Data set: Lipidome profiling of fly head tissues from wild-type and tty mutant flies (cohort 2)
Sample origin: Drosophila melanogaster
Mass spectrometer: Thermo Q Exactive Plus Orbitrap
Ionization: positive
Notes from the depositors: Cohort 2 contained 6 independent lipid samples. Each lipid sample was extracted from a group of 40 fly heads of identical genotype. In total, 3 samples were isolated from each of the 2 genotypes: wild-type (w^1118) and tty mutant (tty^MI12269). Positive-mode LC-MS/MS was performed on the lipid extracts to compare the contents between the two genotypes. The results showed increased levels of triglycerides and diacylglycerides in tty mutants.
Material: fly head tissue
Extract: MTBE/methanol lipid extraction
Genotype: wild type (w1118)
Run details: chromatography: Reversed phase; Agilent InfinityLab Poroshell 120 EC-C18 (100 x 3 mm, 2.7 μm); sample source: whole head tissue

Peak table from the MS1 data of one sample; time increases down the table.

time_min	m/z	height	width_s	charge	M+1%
9.19	789.986	2.1e5	8	2	87
9.20	1029.632	4.5e5	7	2	143
9.20	1038.655	3.7e5	6	2	64
9.20	532.211	3.5e5	12	-	-
9.20	1040.627	3.3e5	7	2	119
9.20	736.409	2.6e5	8	-	-
9.20	759.934	2.2e5	5	2	64
9.20	582.265	2.2e5	10	-	-
9.20	570.281	2.1e5	11	-	-
9.20	756.931	2.0e5	12	2	91
9.20	779.415	1.9e5	11	-	-
9.20	988.587	1.5e5	11	-	-
9.20	704.473	1.2e5	5	-	-
9.20	485.111	1.2e5	5	-	-
9.21	306.263	8.9e5	13	-	-
9.21	998.581	5.5e5	9	-	-
9.21	471.329	5.4e5	6	-	-
9.21	1020.105	5.3e5	5	1	50
9.21	1002.585	4.4e5	4	-	-
9.21	489.778	3.0e5	8	-	-
9.21	502.320	2.8e5	4	-	-
9.21	1041.676	2.5e5	11	-	-
9.21	1009.571	2.4e5	7	-	-
9.21	716.478	2.0e5	6	-	-
9.21	498.268	1.9e5	9	-	-
9.21	505.753	1.8e5	8	-	-
9.21	819.506	1.8e5	6	-	-
9.21	1027.588	1.5e5	4	2	131
9.21	461.277	1.4e5	10	-	-
9.21	993.526	1.4e5	5	-	-
9.21	556.336	7.0e5	15	1	37
9.21	978.059	5.7e5	10	-	-
9.21	517.251	4.4e5	11	-	-
9.21	502.327	4.4e5	13	-	-
9.21	535.358	4.1e5	11	-	-
9.21	510.301	3.3e5	5	2	87
9.21	725.985	3.2e5	9	-	-
9.21	681.457	3.1e5	12	-	-
9.21	989.051	3.0e5	5	1	38
9.21	1008.105	2.8e5	6	2	170
